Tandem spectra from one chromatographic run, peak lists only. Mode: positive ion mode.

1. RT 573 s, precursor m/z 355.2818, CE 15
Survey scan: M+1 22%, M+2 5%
Peak m/z | rel. int.
----- | -----
355.281 | 9999
353.732 | 467
351.121 | 476
341.294 | 422
329.326 | 467
321.376 | 422
320.010 | 431
311.288 | 565
286.821 | 485
269.904 | 511
237.161 | 467
231.057 | 565
140.896 | 386
115.990 | 503

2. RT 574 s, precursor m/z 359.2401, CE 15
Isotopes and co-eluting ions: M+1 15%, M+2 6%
Peak m/z | rel. int.
----- | -----
359.240 | 9999
357.293 | 407
320.260 | 365
313.847 | 520
280.159 | 520
276.033 | 295
273.041 | 407
270.761 | 365
242.291 | 478
224.032 | 1068
153.060 | 393
151.007 | 309
119.089 | 295
112.962 | 618

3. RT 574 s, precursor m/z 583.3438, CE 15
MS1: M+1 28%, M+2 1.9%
Peak m/z | rel. int.
----- | -----
583.348 | 6929
578.210 | 5331
546.866 | 5867
537.798 | 4800
460.662 | 4535
436.280 | 8398
380.864 | 6398
369.110 | 5601
303.038 | 5601
266.934 | 9999
244.890 | 5199
242.922 | 4668
242.257 | 4535
200.172 | 4000

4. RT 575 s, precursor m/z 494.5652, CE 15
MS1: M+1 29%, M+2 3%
Peak m/z | rel. int.
----- | -----
494.560 | 9999
493.058 | 1247
451.395 | 1295
429.091 | 1438
427.210 | 2876
359.256 | 1247
313.302 | 2636
287.075 | 1487
242.285 | 1390
204.083 | 2206
159.058 | 1534
158.032 | 1726
122.928 | 2541
108.976 | 2590

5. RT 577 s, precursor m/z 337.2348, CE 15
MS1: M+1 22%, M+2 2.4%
Peak m/z | rel. int.
----- | -----
337.233 | 9999
330.866 | 676
330.117 | 1204
310.034 | 529
265.114 | 911
249.103 | 470
246.196 | 617
241.000 | 470
209.905 | 617
185.071 | 1586
175.063 | 441
149.073 | 529
147.118 | 793
120.081 | 441

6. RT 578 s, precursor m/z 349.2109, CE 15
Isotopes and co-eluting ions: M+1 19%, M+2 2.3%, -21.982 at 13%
Peak m/z | rel. int.
----- | -----
310.166 | 6586
306.278 | 8778
305.139 | 9999
291.157 | 4877
270.247 | 6098
242.126 | 6830
232.897 | 5366
223.100 | 5366
215.014 | 6098
161.093 | 5048
154.972 | 5366
119.010 | 6816
116.992 | 6342
115.060 | 4877

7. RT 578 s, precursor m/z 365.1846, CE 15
Peak m/z | rel. int.
----- | -----
326.181 | 7499
324.983 | 5000
320.073 | 7499
319.907 | 5278
313.300 | 5834
297.119 | 4443
260.877 | 9721
248.116 | 5278
243.102 | 6386
243.063 | 4721
233.200 | 9999
212.008 | 7778
159.118 | 4416
148.056 | 6386

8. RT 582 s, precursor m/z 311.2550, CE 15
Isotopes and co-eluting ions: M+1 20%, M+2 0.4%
Peak m/z | rel. int.
----- | -----
302.223 | 9999
297.325 | 4763
282.050 | 5000
274.828 | 4047
272.296 | 4763
270.059 | 4763
255.151 | 4254
251.777 | 6664
239.146 | 4047
222.083 | 5239
214.105 | 7856
213.137 | 5709
121.101 | 4523
103.041 | 3811

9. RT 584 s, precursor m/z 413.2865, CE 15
Peak m/z | rel. int.
----- | -----
413.286 | 5308
403.703 | 6176
371.158 | 5588
367.208 | 7058
361.284 | 9999
347.136 | 6764
313.668 | 8529
276.138 | 9096
262.243 | 5588
216.838 | 6470
216.076 | 7646
210.011 | 9411
176.998 | 6764
132.107 | 7058

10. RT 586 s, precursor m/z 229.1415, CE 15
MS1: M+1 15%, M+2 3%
Peak m/z | rel. int.
----- | -----
229.141 | 9999
215.142 | 2715
214.101 | 4143
187.124 | 2715
186.099 | 2715
185.078 | 3000
160.113 | 5288
152.021 | 3999
150.080 | 1999
149.092 | 2413
148.083 | 6430
144.924 | 3427
142.083 | 2285
123.003 | 6142

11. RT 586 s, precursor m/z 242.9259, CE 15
Peak m/z | rel. int.
----- | -----
215.092 | 8975
203.131 | 6154
186.105 | 5642
183.068 | 4872
180.064 | 5896
174.100 | 7690
172.112 | 8975
172.075 | 4360
167.067 | 4872
149.073 | 6336
148.088 | 6666
147.067 | 9999
124.089 | 4720
123.081 | 7951

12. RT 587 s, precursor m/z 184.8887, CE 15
Peak m/z | rel. int.
----- | -----
182.098 | 6733
156.083 | 5507
154.070 | 9999
143.074 | 3264
130.119 | 3674
128.061 | 8774
121.093 | 4897
109.042 | 7958
104.052 | 2856

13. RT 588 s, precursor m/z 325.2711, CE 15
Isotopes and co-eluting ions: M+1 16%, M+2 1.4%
Peak m/z | rel. int.
----- | -----
325.274 | 4248
325.268 | 9999
316.029 | 1175
268.168 | 1087
242.058 | 1527
241.141 | 1087
234.097 | 1263
227.180 | 1468
186.223 | 2479
181.031 | 1116
180.149 | 1058
174.867 | 1225
145.103 | 1087
112.097 | 1204

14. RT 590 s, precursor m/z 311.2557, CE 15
Peak m/z | rel. int.
----- | -----
311.253 | 4887
282.099 | 9110
272.064 | 3999
257.050 | 3554
201.138 | 4887
193.054 | 9999
184.891 | 3730
171.082 | 4665
164.046 | 4397
162.101 | 4221
156.080 | 4443
155.202 | 9555
146.100 | 3332
118.087 | 6000

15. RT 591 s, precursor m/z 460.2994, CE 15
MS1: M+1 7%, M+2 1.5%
Peak m/z | rel. int.
----- | -----
421.215 | 5624
412.919 | 4792
337.023 | 9999
328.099 | 4792
287.109 | 7914
270.798 | 5000
262.034 | 7289
258.823 | 4582
253.880 | 7289
202.874 | 5209
201.249 | 4375
197.070 | 4582
188.091 | 7084
184.892 | 4375

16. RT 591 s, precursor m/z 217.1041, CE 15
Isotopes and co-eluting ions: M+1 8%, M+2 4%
Peak m/z | rel. int.
----- | -----
217.108 | 9999
192.080 | 3957
191.103 | 4340
176.115 | 6249
176.095 | 7079
163.083 | 3957
161.109 | 4792
160.094 | 4167
160.076 | 4140
159.093 | 3957
148.088 | 6459
145.088 | 4167
139.029 | 3957
108.082 | 5385

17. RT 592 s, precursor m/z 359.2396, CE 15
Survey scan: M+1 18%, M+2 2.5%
Peak m/z | rel. int.
----- | -----
359.240 | 9999
344.268 | 646
328.080 | 493
315.212 | 323
315.132 | 289
300.230 | 629
268.300 | 323
255.134 | 646
224.027 | 817
217.051 | 459
181.051 | 799
135.049 | 493
128.994 | 317
117.075 | 918

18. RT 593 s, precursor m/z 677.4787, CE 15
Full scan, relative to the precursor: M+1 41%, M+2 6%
Peak m/z | rel. int.
----- | -----
677.479 | 9999
664.502 | 150
641.437 | 144
584.408 | 116
379.730 | 179
367.207 | 159
352.759 | 135
338.828 | 136
314.104 | 114
275.789 | 123
268.940 | 136
170.892 | 114
135.007 | 127
111.095 | 112

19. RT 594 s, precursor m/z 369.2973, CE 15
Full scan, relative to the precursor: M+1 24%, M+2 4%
Peak m/z | rel. int.
----- | -----
369.299 | 9999
313.211 | 686
311.125 | 686
309.766 | 722
267.999 | 1083
261.308 | 1733
259.132 | 1155
217.195 | 939
184.892 | 1011
135.004 | 823
132.082 | 1407
128.992 | 686
114.084 | 1119
103.949 | 1516

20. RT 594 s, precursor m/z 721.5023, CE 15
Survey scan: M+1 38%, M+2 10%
Peak m/z | rel. int.
----- | -----
665.998 | 5488
458.913 | 8236
458.195 | 5292
442.033 | 6077
407.774 | 6077
386.450 | 5292
384.065 | 6666
378.666 | 5685
362.993 | 7059
352.262 | 5488
345.757 | 9999
229.045 | 7644
201.935 | 6273
132.988 | 8821

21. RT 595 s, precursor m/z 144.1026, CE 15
Peak m/z | rel. int.
----- | -----
144.102 | 4052
134.879 | 1969
133.061 | 4780
121.077 | 8153
105.952 | 2325
103.957 | 9999

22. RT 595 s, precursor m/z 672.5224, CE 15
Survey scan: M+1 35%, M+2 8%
Peak m/z | rel. int.
----- | -----
523.478 | 6220
469.340 | 5776
437.465 | 6445
424.663 | 9999
380.949 | 6000
343.072 | 5556
315.220 | 7333
313.214 | 8666
278.138 | 7333
259.920 | 7109
258.898 | 5331
230.879 | 8886
175.033 | 7997
140.121 | 5556

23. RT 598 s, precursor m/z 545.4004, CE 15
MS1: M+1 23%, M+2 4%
Peak m/z | rel. int.
----- | -----
545.408 | 6118
545.396 | 9999
541.019 | 1940
519.585 | 1394
517.210 | 1576
491.209 | 1454
488.992 | 1758
481.314 | 4301
467.834 | 1758
412.892 | 1394
283.075 | 2907
276.124 | 2060
267.751 | 1394
204.965 | 2546

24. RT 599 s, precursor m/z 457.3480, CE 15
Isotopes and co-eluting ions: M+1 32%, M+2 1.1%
Peak m/z | rel. int.
----- | -----
457.350 | 9999
457.341 | 3308
390.339 | 1040
388.143 | 815
343.133 | 562
320.252 | 1180
320.042 | 731
316.155 | 759
312.891 | 899
304.861 | 562
200.076 | 674
184.894 | 1107
184.888 | 1433
120.986 | 899

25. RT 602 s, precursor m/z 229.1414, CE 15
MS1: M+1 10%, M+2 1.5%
Peak m/z | rel. int.
----- | -----
229.142 | 9999
215.088 | 2954
202.153 | 1900
177.013 | 2859
170.080 | 2381
162.995 | 2573
158.097 | 2190
149.923 | 2096
149.151 | 2763
147.088 | 2001
132.080 | 1905
132.057 | 1905
125.133 | 2096
117.058 | 4953

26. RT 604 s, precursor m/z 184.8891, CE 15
Peak m/z | rel. int.
----- | -----
149.083 | 5483
145.090 | 8066
140.085 | 6127
132.080 | 9999
129.073 | 6127
119.072 | 5454
117.058 | 5410

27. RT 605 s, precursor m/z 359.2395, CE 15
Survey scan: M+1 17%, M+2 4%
Peak m/z | rel. int.
----- | -----
359.240 | 9999
346.308 | 605
342.900 | 395
336.096 | 580
323.828 | 568
284.088 | 568
259.259 | 654
247.297 | 444
246.825 | 555
218.171 | 506
188.968 | 456
182.855 | 444
166.968 | 518
109.106 | 432

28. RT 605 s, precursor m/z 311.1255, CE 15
Peak m/z | rel. int.
----- | -----
293.756 | 5141
289.903 | 9999
271.776 | 4570
235.079 | 4855
228.024 | 5141
223.108 | 4570
214.836 | 8857
184.890 | 4570
176.142 | 5429
176.066 | 5429
164.050 | 4284
115.055 | 4284
107.085 | 9711
103.070 | 6855

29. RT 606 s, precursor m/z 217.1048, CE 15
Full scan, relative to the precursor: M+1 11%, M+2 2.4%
Peak m/z | rel. int.
----- | -----
217.104 | 9999
206.057 | 6166
202.131 | 3166
191.095 | 2834
189.078 | 3999
184.082 | 6664
181.088 | 4499
176.230 | 4834
173.110 | 5668
163.097 | 2834
162.077 | 6000
159.091 | 3999
150.106 | 3999
143.845 | 2973

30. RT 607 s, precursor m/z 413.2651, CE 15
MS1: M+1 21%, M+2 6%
Peak m/z | rel. int.
----- | -----
388.399 | 3409
371.165 | 3637
343.124 | 5457
327.229 | 3637
284.267 | 6593
250.216 | 3409
228.139 | 3637
216.144 | 3409
210.938 | 6817
207.023 | 4775
184.102 | 9092
163.044 | 9999
162.131 | 4320
154.969 | 4320

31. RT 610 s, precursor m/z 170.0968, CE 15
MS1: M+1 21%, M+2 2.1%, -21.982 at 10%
Peak m/z | rel. int.
----- | -----
170.100 | 9999
170.095 | 4946
163.010 | 5239
151.055 | 5112
148.861 | 6005
142.062 | 4323
137.821 | 3960
128.092 | 5239
128.057 | 5366
127.053 | 4726
115.053 | 7919
114.152 | 4087
110.904 | 5239
107.926 | 6259

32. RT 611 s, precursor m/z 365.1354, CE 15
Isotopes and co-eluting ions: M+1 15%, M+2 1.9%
Peak m/z | rel. int.
----- | -----
365.135 | 9999
360.344 | 3332
347.221 | 2964
329.235 | 5556
325.213 | 4074
229.058 | 3332
224.028 | 4814
213.070 | 4443
199.201 | 2593
154.181 | 7592
149.079 | 2778
134.914 | 4074
110.100 | 7035

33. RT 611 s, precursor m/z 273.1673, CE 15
Peak m/z | rel. int.
----- | -----
273.166 | 9999
218.101 | 2037
214.095 | 2407
207.052 | 1944
204.879 | 4074
202.097 | 2221
193.993 | 2593
190.086 | 4628
186.128 | 1573
173.126 | 2685
154.065 | 1759
147.095 | 2964
118.065 | 2778
105.070 | 2130

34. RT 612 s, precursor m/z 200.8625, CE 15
Peak m/z | rel. int.
----- | -----
186.064 | 5330
162.073 | 9999
160.074 | 9331
158.072 | 9665
148.082 | 9331
147.055 | 7961
146.100 | 8663
128.048 | 6666
118.065 | 5000
113.082 | 6320

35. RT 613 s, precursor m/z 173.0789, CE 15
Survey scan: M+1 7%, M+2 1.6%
Peak m/z | rel. int.
----- | -----
169.821 | 5659
165.868 | 6791
155.076 | 9999
154.032 | 4716
144.081 | 7358
134.018 | 6601
126.895 | 6415
121.078 | 5659
119.063 | 4904
117.056 | 9545
117.051 | 6581
113.058 | 6039
108.868 | 5849
101.916 | 5092

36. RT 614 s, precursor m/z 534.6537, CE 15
Peak m/z | rel. int.
----- | -----
528.471 | 4375
514.986 | 4751
406.942 | 7626
399.014 | 3874
395.029 | 7250
367.291 | 4126
350.290 | 3249
346.158 | 3999
333.977 | 9999
326.965 | 4875
305.076 | 3374
226.737 | 3249
191.844 | 3374
149.039 | 4375

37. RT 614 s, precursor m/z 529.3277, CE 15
Peak m/z | rel. int.
----- | -----
529.335 | 3099
529.326 | 9037
514.254 | 4935
484.367 | 9999
395.139 | 3543
375.978 | 3543
327.100 | 3669
326.961 | 5061
325.018 | 3922
313.210 | 3795
312.296 | 3416
271.228 | 3543
190.047 | 5440
158.023 | 3669

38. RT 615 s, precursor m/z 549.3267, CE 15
Peak m/z | rel. int.
----- | -----
514.333 | 6072
486.590 | 3927
448.419 | 6963
369.024 | 3750
331.106 | 3750
322.861 | 3750
300.821 | 4642
298.855 | 5000
284.825 | 9999
252.008 | 4642
201.052 | 5000
193.053 | 5891
189.042 | 4636
158.964 | 5180

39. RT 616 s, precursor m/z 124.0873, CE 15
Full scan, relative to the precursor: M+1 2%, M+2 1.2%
Peak m/z | rel. int.
----- | -----
124.088 | 9999
122.088 | 3343
120.087 | 3121
117.897 | 4234
115.063 | 4459
109.967 | 9142
107.950 | 4657
105.868 | 4234
102.917 | 3121

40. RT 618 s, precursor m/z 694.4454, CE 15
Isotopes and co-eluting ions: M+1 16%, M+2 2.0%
Peak m/z | rel. int.
----- | -----
694.447 | 9999
659.402 | 4143
652.423 | 1753
628.410 | 2231
424.831 | 1913
423.444 | 2231
396.780 | 3745
311.291 | 2629
297.905 | 2629
294.047 | 1593
286.826 | 1673
258.823 | 1832
249.127 | 1913
200.865 | 1673

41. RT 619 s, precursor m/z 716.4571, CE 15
Peak m/z | rel. int.
----- | -----
716.452 | 5239
651.411 | 5873
650.411 | 9999
551.506 | 5239
517.760 | 7460
433.425 | 7143
396.742 | 6347
310.904 | 5078
307.989 | 6664
293.921 | 8730
248.944 | 4760
246.878 | 6191
242.919 | 5712
132.989 | 4760

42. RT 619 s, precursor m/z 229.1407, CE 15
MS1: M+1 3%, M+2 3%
Peak m/z | rel. int.
----- | -----
229.139 | 9999
188.080 | 2746
176.095 | 2912
174.130 | 9613
172.089 | 2917
155.089 | 5131
149.071 | 3261
148.086 | 6352
147.078 | 3432
130.072 | 8066
121.079 | 3357
118.068 | 6005

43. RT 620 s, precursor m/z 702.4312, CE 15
Peak m/z | rel. int.
----- | -----
645.181 | 5849
627.521 | 2766
499.377 | 2766
461.895 | 2446
381.128 | 3935
362.755 | 2658
361.235 | 2978
361.207 | 2873
278.167 | 2766
230.084 | 5000
226.953 | 9999
174.937 | 5600
171.146 | 2340
158.964 | 3618

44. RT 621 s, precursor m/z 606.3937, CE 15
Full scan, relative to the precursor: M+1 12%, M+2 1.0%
Peak m/z | rel. int.
----- | -----
606.392 | 9999
601.237 | 268
552.410 | 318
538.723 | 263
533.931 | 285
495.667 | 279
438.109 | 257
431.829 | 257
429.770 | 268
408.099 | 350
386.822 | 279
302.289 | 301
200.862 | 339
146.048 | 257

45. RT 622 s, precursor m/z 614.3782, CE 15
Peak m/z | rel. int.
----- | -----
614.382 | 9999
602.103 | 1477
584.379 | 3125
510.004 | 937
509.484 | 994
435.400 | 909
395.007 | 852
343.872 | 852
343.780 | 1108
333.150 | 881
327.263 | 1477
260.847 | 937
226.087 | 1250
190.916 | 1363

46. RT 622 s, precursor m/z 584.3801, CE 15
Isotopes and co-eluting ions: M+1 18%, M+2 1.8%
Peak m/z | rel. int.
----- | -----
584.381 | 9999
574.844 | 164
507.265 | 141
496.776 | 155
488.248 | 119
486.378 | 146
449.232 | 123
442.224 | 201
394.344 | 109
374.146 | 137
373.436 | 169
336.722 | 196
323.039 | 146
240.024 | 178

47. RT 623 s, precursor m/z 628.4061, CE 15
Peak m/z | rel. int.
----- | -----
619.403 | 5576
617.919 | 4589
599.956 | 3935
569.938 | 5244
565.627 | 4589
562.364 | 9999
526.134 | 8525
484.701 | 3769
469.076 | 3935
457.102 | 4262
438.809 | 6064
378.734 | 4426
354.948 | 4917
332.972 | 3769

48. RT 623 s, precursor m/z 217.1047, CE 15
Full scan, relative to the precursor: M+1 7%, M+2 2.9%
Peak m/z | rel. int.
----- | -----
217.108 | 6630
201.110 | 7221
199.097 | 6664
189.101 | 7641
173.107 | 6664
163.118 | 8056
163.032 | 8002
162.102 | 6386
161.106 | 6664
161.073 | 8056
148.086 | 9999
143.075 | 5517
109.077 | 8612
109.011 | 5483

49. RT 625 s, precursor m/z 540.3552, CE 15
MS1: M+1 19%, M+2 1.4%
Peak m/z | rel. int.
----- | -----
540.355 | 9999
537.253 | 590
496.917 | 491
434.154 | 480
399.200 | 459
335.700 | 612
330.096 | 513
319.886 | 557
258.172 | 470
205.059 | 502
200.864 | 627
200.860 | 749
174.867 | 524
165.980 | 502

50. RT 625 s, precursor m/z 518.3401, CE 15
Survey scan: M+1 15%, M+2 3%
Peak m/z | rel. int.
----- | -----
518.342 | 9999
514.950 | 337
502.479 | 635
493.988 | 433
451.963 | 472
450.248 | 549
444.476 | 260
412.085 | 270
388.142 | 308
376.900 | 279
359.680 | 260
255.059 | 366
247.090 | 443
149.049 | 414

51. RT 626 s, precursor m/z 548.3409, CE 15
Peak m/z | rel. int.
----- | -----
521.690 | 5576
518.853 | 5190
469.332 | 8271
467.232 | 4807
446.779 | 5961
445.205 | 5000
405.259 | 7499
402.303 | 4423
357.766 | 5961
344.070 | 7309
271.178 | 6347
253.146 | 9999
233.057 | 5771
158.969 | 4565

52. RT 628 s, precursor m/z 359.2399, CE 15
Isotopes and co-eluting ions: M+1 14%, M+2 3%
Peak m/z | rel. int.
----- | -----
359.240 | 9999
320.969 | 318
275.132 | 497
275.036 | 397
255.211 | 596
241.746 | 298
216.843 | 278
202.154 | 338
201.139 | 298
184.888 | 894
158.031 | 417

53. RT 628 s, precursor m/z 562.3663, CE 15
Peak m/z | rel. int.
----- | -----
476.259 | 9999
386.011 | 8627
328.830 | 4118
326.209 | 4707
316.311 | 3725
284.812 | 4509
219.974 | 5097
190.911 | 9608
164.002 | 3725
162.898 | 3725
158.965 | 4707
156.989 | 8822
151.122 | 5292
122.923 | 3530

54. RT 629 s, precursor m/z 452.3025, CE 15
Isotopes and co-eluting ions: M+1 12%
Peak m/z | rel. int.
----- | -----
452.306 | 9999
430.830 | 4226
426.455 | 5566
413.271 | 4931
404.109 | 5668
399.993 | 5981
383.373 | 7421
301.140 | 5981
286.350 | 4226
280.287 | 3918
262.844 | 4536
178.061 | 4021
171.801 | 4021
114.043 | 3813

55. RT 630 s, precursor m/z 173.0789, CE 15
Peak m/z | rel. int.
----- | -----
159.086 | 2881
159.064 | 2712
144.081 | 9999
132.057 | 4746
130.068 | 3899
117.070 | 3728
117.059 | 3388
107.074 | 3899
105.068 | 2881
100.114 | 2712
100.077 | 4575

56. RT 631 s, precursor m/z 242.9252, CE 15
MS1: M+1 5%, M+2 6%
Peak m/z | rel. int.
----- | -----
225.117 | 3200
217.106 | 6401
193.048 | 3200
186.118 | 3401
185.117 | 3798
178.121 | 3401
176.107 | 6181
174.111 | 5200
169.085 | 9999
162.104 | 3542
161.093 | 3200
131.077 | 4399
120.084 | 5400

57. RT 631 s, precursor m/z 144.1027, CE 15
Peak m/z | rel. int.
----- | -----
144.099 | 8378
140.056 | 5136
132.921 | 9999
103.955 | 5136

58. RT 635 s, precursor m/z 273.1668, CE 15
Peak m/z | rel. int.
----- | -----
273.168 | 9999
254.092 | 3369
251.157 | 3244
232.123 | 2866
232.118 | 3249
218.106 | 3244
217.068 | 2246
173.083 | 3120
158.095 | 4243
158.063 | 2619
148.075 | 3369
135.090 | 1871
111.000 | 2121
107.064 | 3120

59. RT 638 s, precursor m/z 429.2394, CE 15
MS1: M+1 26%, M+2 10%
Peak m/z | rel. int.
----- | -----
420.747 | 4018
401.782 | 1622
362.781 | 2009
347.887 | 1777
344.043 | 1700
342.001 | 2163
312.305 | 2859
311.294 | 9999
301.257 | 2551
291.077 | 1622
226.948 | 2009
203.859 | 1854
173.077 | 1777
158.963 | 6337

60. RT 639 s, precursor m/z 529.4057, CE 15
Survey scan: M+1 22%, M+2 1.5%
Peak m/z | rel. int.
----- | -----
529.408 | 9999
526.001 | 1028
485.336 | 437
400.240 | 437
394.074 | 547
325.052 | 525
271.131 | 634
266.280 | 634
261.905 | 547
242.921 | 415
232.814 | 590
192.035 | 677
158.967 | 547
106.953 | 568

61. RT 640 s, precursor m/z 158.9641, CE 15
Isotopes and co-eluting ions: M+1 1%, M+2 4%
Peak m/z | rel. int.
----- | -----
147.077 | 3750
144.075 | 5356
143.070 | 8212
132.082 | 2678
118.065 | 9999
117.047 | 3034
115.052 | 4067

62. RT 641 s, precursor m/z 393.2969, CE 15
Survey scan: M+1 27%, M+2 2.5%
Peak m/z | rel. int.
----- | -----
393.299 | 9999
389.838 | 2839
385.840 | 3213
349.056 | 3064
327.668 | 2690
281.152 | 4707
280.781 | 2915
276.929 | 4333
268.753 | 3137
225.033 | 2915
221.892 | 3213
183.998 | 2763
174.074 | 2915
117.160 | 3288

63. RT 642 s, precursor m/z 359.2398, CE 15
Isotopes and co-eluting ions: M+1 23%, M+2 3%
Peak m/z | rel. int.
----- | -----
359.245 | 3662
359.237 | 9999
354.792 | 536
354.172 | 446
303.184 | 580
296.908 | 379
285.200 | 513
280.861 | 803
274.850 | 424
224.029 | 424
217.169 | 982
186.028 | 424
158.964 | 491
106.065 | 536

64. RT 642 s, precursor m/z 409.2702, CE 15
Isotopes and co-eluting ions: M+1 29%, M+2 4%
Peak m/z | rel. int.
----- | -----
401.729 | 5385
398.278 | 4357
361.168 | 9999
343.130 | 7690
271.111 | 3845
259.180 | 7436
255.184 | 9486
252.050 | 6152
221.077 | 4101
175.077 | 4357

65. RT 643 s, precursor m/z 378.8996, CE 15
Peak m/z | rel. int.
----- | -----
360.256 | 2380
338.186 | 7616
332.253 | 3174
300.173 | 3650
298.268 | 9999
256.808 | 2380
223.175 | 3808
134.097 | 4126
118.002 | 6191

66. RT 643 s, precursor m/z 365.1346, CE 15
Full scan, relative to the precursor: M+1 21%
Peak m/z | rel. int.
----- | -----
361.810 | 4665
350.311 | 9330
343.270 | 7333
318.998 | 5668
266.143 | 4665
198.221 | 5000
195.995 | 6332
185.135 | 9999
177.988 | 6259
172.109 | 6332
107.061 | 5331
105.070 | 8334

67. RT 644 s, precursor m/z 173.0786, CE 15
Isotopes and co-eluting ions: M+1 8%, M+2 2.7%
Peak m/z | rel. int.
----- | -----
169.903 | 5864
165.888 | 4826
162.174 | 4094
159.092 | 9999
158.096 | 3103
156.001 | 3276
149.110 | 4655
147.091 | 3103
147.076 | 4311
144.079 | 3276
143.074 | 2932
117.045 | 3103
116.970 | 4655
107.072 | 5000

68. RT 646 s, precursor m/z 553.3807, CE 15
Peak m/z | rel. int.
----- | -----
553.379 | 9999
540.551 | 352
509.101 | 302
508.136 | 289
493.692 | 302
448.988 | 302
439.273 | 591
382.216 | 428
323.021 | 239
311.216 | 289
222.185 | 289
207.026 | 277
184.890 | 591
122.921 | 277

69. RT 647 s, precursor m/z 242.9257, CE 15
Peak m/z | rel. int.
----- | -----
210.883 | 5151
197.107 | 9999
180.093 | 5151
170.087 | 4338
169.065 | 8676
150.101 | 4338
146.069 | 5961
131.062 | 7319
120.083 | 5356

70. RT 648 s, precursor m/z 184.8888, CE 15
Peak m/z | rel. int.
----- | -----
172.087 | 9999
171.102 | 8066
158.048 | 9677
132.071 | 5483
131.059 | 6450

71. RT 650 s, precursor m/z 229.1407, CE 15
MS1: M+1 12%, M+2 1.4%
Peak m/z | rel. int.
----- | -----
220.861 | 6531
202.918 | 8978
195.087 | 6531
191.106 | 4897
189.115 | 5102
186.101 | 5919
168.079 | 9999
158.093 | 5714
148.093 | 6113
131.072 | 4693
124.087 | 8744
111.058 | 5306
107.073 | 5510
106.067 | 5714

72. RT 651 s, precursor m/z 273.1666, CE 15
Peak m/z | rel. int.
----- | -----
273.170 | 9999
258.777 | 2990
248.954 | 3076
244.169 | 1452
230.096 | 1623
217.134 | 1538
203.118 | 1880
193.144 | 2221
182.083 | 2990
165.115 | 1880
159.105 | 1709
156.105 | 2734
147.092 | 2048
132.082 | 1709

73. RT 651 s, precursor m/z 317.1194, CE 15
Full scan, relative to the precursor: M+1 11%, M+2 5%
Peak m/z | rel. int.
----- | -----
317.120 | 9999
278.177 | 2253
274.177 | 1844
261.110 | 2152
237.178 | 2049
199.131 | 2253
184.891 | 4711
184.110 | 2458
176.143 | 2253
161.095 | 1742
151.086 | 2971
149.081 | 2458
135.004 | 2152
107.987 | 3073

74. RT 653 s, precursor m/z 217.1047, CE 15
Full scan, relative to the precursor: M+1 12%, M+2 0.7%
Peak m/z | rel. int.
----- | -----
217.105 | 9999
200.109 | 8900
186.807 | 4519
185.210 | 4792
167.072 | 4929
159.102 | 3969
148.074 | 4538
147.092 | 5751
135.088 | 4094
134.073 | 5478
127.938 | 3947
121.987 | 3833
120.057 | 5478
110.929 | 4929

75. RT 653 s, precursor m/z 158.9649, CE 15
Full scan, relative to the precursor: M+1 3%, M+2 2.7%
Peak m/z | rel. int.
----- | -----
152.985 | 7728
143.073 | 9285
142.909 | 3864
130.066 | 3410
119.074 | 4320
116.060 | 9999
110.922 | 3410

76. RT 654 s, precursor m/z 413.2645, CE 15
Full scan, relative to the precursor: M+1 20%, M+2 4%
Peak m/z | rel. int.
----- | -----
402.983 | 9486
355.182 | 5898
354.109 | 5639
299.254 | 5898
297.166 | 7436
292.880 | 6152
280.693 | 4870
279.159 | 5639
272.843 | 5126
218.920 | 4357
214.133 | 9740
201.061 | 5898
156.069 | 7436
135.115 | 9999

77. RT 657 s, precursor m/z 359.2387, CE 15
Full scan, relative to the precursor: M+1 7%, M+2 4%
Peak m/z | rel. int.
----- | -----
359.239 | 9999
352.670 | 677
315.883 | 760
277.236 | 801
235.013 | 924
234.130 | 1171
201.175 | 760
184.886 | 986
180.102 | 965
178.820 | 883
171.981 | 923
169.111 | 842
126.941 | 780
115.113 | 1047

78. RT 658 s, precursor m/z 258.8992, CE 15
Peak m/z | rel. int.
----- | -----
234.191 | 3554
218.116 | 3999
217.187 | 4221
216.133 | 7109
200.107 | 4887
199.062 | 7109
176.136 | 4887
147.079 | 4443
138.083 | 3776
136.089 | 3332
134.081 | 5776
130.064 | 3554
120.081 | 3332
119.075 | 9999

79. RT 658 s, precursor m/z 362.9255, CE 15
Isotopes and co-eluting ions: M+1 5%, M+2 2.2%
Peak m/z | rel. int.
----- | -----
355.860 | 8127
339.249 | 9691
305.236 | 4376
268.743 | 5628
243.099 | 7815
237.112 | 4688
213.223 | 4688
200.862 | 4688
192.119 | 9999
148.109 | 5000

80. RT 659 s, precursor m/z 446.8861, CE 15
Peak m/z | rel. int.
----- | -----
421.230 | 3076
420.214 | 4487
406.238 | 3845
390.222 | 3076
379.947 | 5126
311.231 | 5000
291.127 | 3845
277.768 | 3589
243.058 | 3076
186.888 | 3332
184.888 | 5898
176.066 | 3205
174.939 | 5639
106.951 | 9999

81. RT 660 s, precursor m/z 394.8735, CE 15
Peak m/z | rel. int.
----- | -----
388.269 | 4751
327.090 | 5248
313.961 | 4250
311.223 | 4751
273.129 | 5751
262.091 | 7748
238.173 | 9999
227.196 | 3501
209.180 | 4206
209.110 | 4499
209.087 | 3750
173.079 | 3501
134.094 | 4653

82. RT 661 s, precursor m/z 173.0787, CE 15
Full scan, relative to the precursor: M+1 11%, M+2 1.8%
Peak m/z | rel. int.
----- | -----
164.811 | 5532
164.063 | 7778
161.176 | 5834
159.053 | 7778
154.953 | 5278
144.080 | 9999
143.073 | 5834
132.057 | 5834
130.068 | 6386
128.869 | 7499
118.042 | 6064
117.057 | 7778
116.063 | 5834
111.104 | 6943

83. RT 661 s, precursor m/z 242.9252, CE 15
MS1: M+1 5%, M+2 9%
Peak m/z | rel. int.
----- | -----
234.287 | 5820
215.864 | 5844
204.117 | 9999
187.112 | 5869
178.146 | 5292
177.200 | 5000
173.106 | 8485
172.113 | 5873
171.164 | 5883
171.093 | 6762
162.107 | 7060
158.093 | 8822
157.095 | 4668
155.085 | 7939

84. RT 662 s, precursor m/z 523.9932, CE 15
Peak m/z | rel. int.
----- | -----
523.995 | 9999
467.898 | 3669
467.155 | 2230
461.895 | 3452
406.773 | 1439
396.059 | 1439
389.973 | 2014
372.037 | 1942
366.125 | 1583
321.145 | 2374
268.263 | 1439
256.005 | 1583
252.876 | 3596
114.107 | 1439

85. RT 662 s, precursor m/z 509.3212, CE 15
Peak m/z | rel. int.
----- | -----
509.325 | 9999
493.437 | 5922
489.174 | 7280
465.367 | 3496
456.791 | 2815
443.304 | 2232
392.858 | 2136
309.076 | 2717
236.812 | 2232
231.124 | 3398
224.931 | 2815
224.031 | 3930
203.915 | 3496
140.921 | 2815

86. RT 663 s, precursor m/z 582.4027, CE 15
Peak m/z | rel. int.
----- | -----
582.400 | 9999
536.423 | 459
495.320 | 446
490.778 | 408
453.962 | 357
420.419 | 319
419.940 | 650
364.916 | 306
340.223 | 344
340.090 | 306
226.955 | 293
174.939 | 2588
158.964 | 969
106.951 | 446

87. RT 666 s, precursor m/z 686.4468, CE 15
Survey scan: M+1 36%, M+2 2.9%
Peak m/z | rel. int.
----- | -----
686.447 | 9999
618.496 | 564
615.563 | 704
611.090 | 592
566.434 | 521
522.594 | 592
496.515 | 620
477.123 | 592
424.904 | 535
341.019 | 465
196.026 | 634
192.908 | 550
174.015 | 606
116.897 | 550

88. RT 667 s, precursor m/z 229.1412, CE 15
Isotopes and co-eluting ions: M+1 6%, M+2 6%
Peak m/z | rel. int.
----- | -----
229.143 | 9999
229.138 | 5444
204.081 | 2700
201.051 | 2588
190.131 | 3598
190.112 | 2588
167.093 | 4724
159.103 | 3261
158.094 | 4499
158.075 | 2812
146.070 | 2362
145.086 | 3037
142.088 | 2137
131.060 | 3486

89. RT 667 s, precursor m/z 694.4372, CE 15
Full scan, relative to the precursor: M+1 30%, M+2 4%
Peak m/z | rel. int.
----- | -----
679.666 | 4785
665.220 | 4347
664.437 | 9999
649.274 | 5072
558.319 | 5510
442.375 | 4930
439.215 | 3768
428.159 | 4785
384.134 | 7102
277.834 | 6523
269.177 | 3914
216.838 | 4059
216.144 | 7973
158.964 | 5072

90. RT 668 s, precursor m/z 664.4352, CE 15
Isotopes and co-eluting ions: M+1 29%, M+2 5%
Peak m/z | rel. int.
----- | -----
664.437 | 9999
474.070 | 743
435.410 | 858
429.294 | 877
410.988 | 724
382.770 | 572
331.003 | 610
318.928 | 590
296.161 | 1449
258.900 | 600
258.894 | 639
226.952 | 972
122.926 | 743
106.952 | 1564

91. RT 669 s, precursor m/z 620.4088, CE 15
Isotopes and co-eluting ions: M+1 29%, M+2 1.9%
Peak m/z | rel. int.
----- | -----
620.409 | 9999
591.639 | 238
540.064 | 243
531.025 | 258
512.185 | 234
508.176 | 258
501.476 | 234
497.429 | 401
448.551 | 258
432.233 | 286
431.120 | 238
364.195 | 219
224.847 | 238
135.969 | 262

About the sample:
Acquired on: Waters SYNAPT G2-S
